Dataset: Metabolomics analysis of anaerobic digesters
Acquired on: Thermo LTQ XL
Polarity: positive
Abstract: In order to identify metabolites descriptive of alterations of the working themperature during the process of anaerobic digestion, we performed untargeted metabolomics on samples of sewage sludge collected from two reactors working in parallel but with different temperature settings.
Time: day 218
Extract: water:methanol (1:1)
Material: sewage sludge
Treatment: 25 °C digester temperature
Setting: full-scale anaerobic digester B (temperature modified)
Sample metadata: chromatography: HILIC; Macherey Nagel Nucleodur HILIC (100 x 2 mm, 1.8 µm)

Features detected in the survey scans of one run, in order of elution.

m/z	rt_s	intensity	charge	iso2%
257.967	888	1.5e4	-	-
261.047	888	1.4e4	-	-
191.022	888	1.3e4	-	-
262.981	888	1.1e4	-	-
200.009	888	1.1e4	-	-
80.993	888	7.8e3	-	-
199.039	889	3.5e5	-	-
338.967	889	5.5e4	-	-
81.520	889	2.7e4	-	-
102.033	889	1.4e4	-	-
98.975	890	3.9e4	-	-
107.031	890	1.0e4	-	-
158.012	891	3.6e5	1	-
201.026	891	2.2e5	-	-
200.019	891	4.1e4	-	-
474.974	891	3.4e4	-	-
317.989	891	2.6e4	-	-
289.113	891	1.4e4	-	-
163.133	891	1.0e4	-	-
315.963	891	7.7e3	-	-
213.934	892	1.3e4	-	-
301.984	892	1.1e4	-	-
199.941	892	1.1e4	-	-
463.303	892	9.8e3	-	-
218.996	893	3.5e4	-	-
255.989	893	1.6e4	-	-
320.523	893	1.5e4	-	-
269.098	893	1.1e4	-	-
98.965	893	9.7e3	-	-
414.928	893	9.0e3	-	-
325.073	894	2.9e4	-	-
146.094	894	2.8e4	-	-
326.068	894	2.6e4	-	-
159.999	894	2.1e4	-	-
256.950	894	1.9e4	-	-
200.030	894	1.9e4	-	-
200.032	894	1.8e4	-	-
391.284	894	1.2e4	-	-
254.938	894	1.0e4	-	-
75.100	894	9.6e3	-	-
158.154	894	8.2e3	-	-
166.107	895	3.0e5	-	-
228.494	895	1.6e4	-	-
61.047	895	1.4e4	-	-
158.012	896	3.5e5	-	-
196.952	896	2.8e5	-	-
204.016	896	6.6e4	-	-
201.020	896	1.5e4	-	-
258.971	896	9.1e3	-	-
74.096	897	2.9e5	-	-
414.953	897	6.0e4	-	-
98.975	897	4.6e4	-	-
101.071	897	3.3e4	-	-
277.478	897	2.6e4	-	-
139.999	897	1.5e4	-	-
102.034	897	1.5e4	-	-
198.950	897	1.4e4	-	-
105.042	897	1.3e4	-	-
139.992	897	1.0e4	-	-
120.966	898	3.2e4	-	-
271.046	898	1.1e4	-	-
82.026	899	8.2e3	-	-
220.021	900	4.0e4	-	-
77.071	900	2.3e4	-	-
199.039	901	3.0e5	-	-
88.075	901	2.1e5	-	-
256.952	901	1.7e4	-	-
98.975	902	6.8e4	-	-
159.015	902	1.2e4	-	-
185.021	902	1.0e4	-	-
158.001	902	9.9e3	-	-
257.967	903	1.5e4	-	-
193.143	903	1.3e4	-	-
255.939	903	1.3e4	-	-
140.004	903	1.0e4	-	-
286.099	903	8.9e3	-	-
261.131	903	8.1e3	-	-
286.105	904	1.6e4	-	-
243.287	904	1.5e4	-	-
176.139	904	1.1e4	-	-
135.101	904	1.1e4	-	-
130.058	904	8.6e3	-	-
223.010	904	8.2e3	-	-
355.945	904	8.1e3	-	-
81.988	905	3.9e4	-	-
307.488	905	2.5e4	-	-
286.120	905	2.5e4	-	-
118.086	905	1.8e4	-	-
228.494	905	8.2e3	-	-
242.284	906	5.1e4	-	-
286.106	906	1.9e4	-	-
130.491	906	1.1e4	-	-
164.140	907	1.9e4	-	-
149.117	907	1.2e4	-	-
200.027	908	3.7e4	-	-
158.985	908	1.9e4	-	-
164.122	908	1.3e4	-	-
228.002	908	1.2e4	-	-
201.020	908	1.0e4	-	-
199.039	909	2.9e5	1	-
268.098	909	2.8e4	-	-
267.172	909	1.1e4	-	-
199.982	909	8.1e3	-	-
239.106	910	1.4e4	-	-
175.001	910	1.2e4	-	-
254.938	910	1.0e4	-	-
77.004	910	9.7e3	-	-
241.528	910	4.0e4	-	-
164.127	910	1.2e4	-	-
255.955	910	1.0e4	-	-
218.974	910	9.1e3	-	-
74.096	911	3.1e5	-	-
124.095	912	1.7e4	-	-
104.992	912	1.6e4	-	-
222.152	912	1.2e4	-	-
256.954	912	1.0e4	-	-
164.134	912	8.7e3	-	-
164.080	913	2.4e4	-	-
164.140	913	2.3e4	-	-
324.061	913	1.4e4	-	-
256.951	913	1.3e4	-	-
193.143	913	1.3e4	-	-
301.984	913	8.1e3	-	-
164.116	914	4.2e4	-	-
139.990	914	1.5e4	-	-
294.895	914	8.7e3	-	-
77.071	915	2.8e4	-	-
200.032	915	1.5e4	-	-
218.150	915	1.3e4	-	-
83.060	915	1.1e4	-	-
200.019	916	5.4e4	-	-
223.010	916	1.2e4	-	-
157.997	916	8.2e3	-	-
325.073	917	2.8e4	-	-
286.107	917	2.4e4	-	-
118.086	917	1.8e4	-	-
572.942	917	1.1e4	-	-
193.145	917	1.0e4	-	-
240.016	917	1.0e4	-	-
185.021	917	9.8e3	-	-
391.284	918	1.7e4	-	-
200.035	918	1.0e4	-	-
289.113	918	9.9e3	-	-
175.001	918	9.3e3	-	-
195.122	918	8.6e3	-	-
211.505	918	7.9e3	-	-
201.072	919	8.3e3	-	-
286.128	919	8.0e3	-	-
74.096	920	3.2e5	-	-
158.012	920	2.4e5	-	-
212.087	920	1.3e4	-	-
435.251	920	9.8e3	-	-
89.079	920	8.2e3	-	-
177.007	921	9.8e3	-	-
176.139	922	1.2e4	-	-
261.130	922	8.1e3	-	-
166.106	923	2.7e5	-	-
191.022	923	1.4e4	-	-
255.955	923	1.3e4	-	-
164.134	923	9.1e3	-	-
164.102	924	2.4e4	-	-
100.112	924	1.1e4	-	-
98.975	925	4.5e4	-	-
164.124	925	1.6e4	-	-
197.955	925	1.0e4	-	-
222.026	925	8.5e3	-	-
146.099	926	1.5e4	-	-
256.948	926	1.4e4	-	-
158.001	926	9.3e3	-	-
325.072	926	2.5e4	-	-
309.098	927	1.2e4	-	-
256.954	927	1.2e4	-	-
98.965	927	9.5e3	-	-
74.096	928	2.8e5	-	-
479.276	928	1.2e4	-	-
202.056	928	1.0e4	-	-
286.104	928	8.6e3	-	-
88.075	929	2.5e5	-	-
146.094	929	2.9e4	-	-
99.091	929	2.6e4	-	-
419.277	929	1.4e4	-	-
204.995	929	1.3e4	-	-
240.015	929	1.1e4	-	-
164.127	929	1.1e4	-	-
118.086	930	2.3e4	-	-
175.001	930	1.1e4	-	-
200.011	930	8.7e3	-	-
98.000	930	7.7e3	-	-
297.965	931	3.2e4	-	-
325.072	931	2.7e4	-	-
354.907	931	2.5e4	-	-
59.061	931	2.4e4	-	-
286.120	931	2.2e4	-	-
254.938	931	1.3e4	-	-
138.938	931	1.1e4	-	-
83.060	931	8.5e3	-	-
196.901	931	8.1e3	-	-
74.096	932	3.4e5	1	-
77.071	932	1.9e4	-	-
213.934	932	1.6e4	-	-
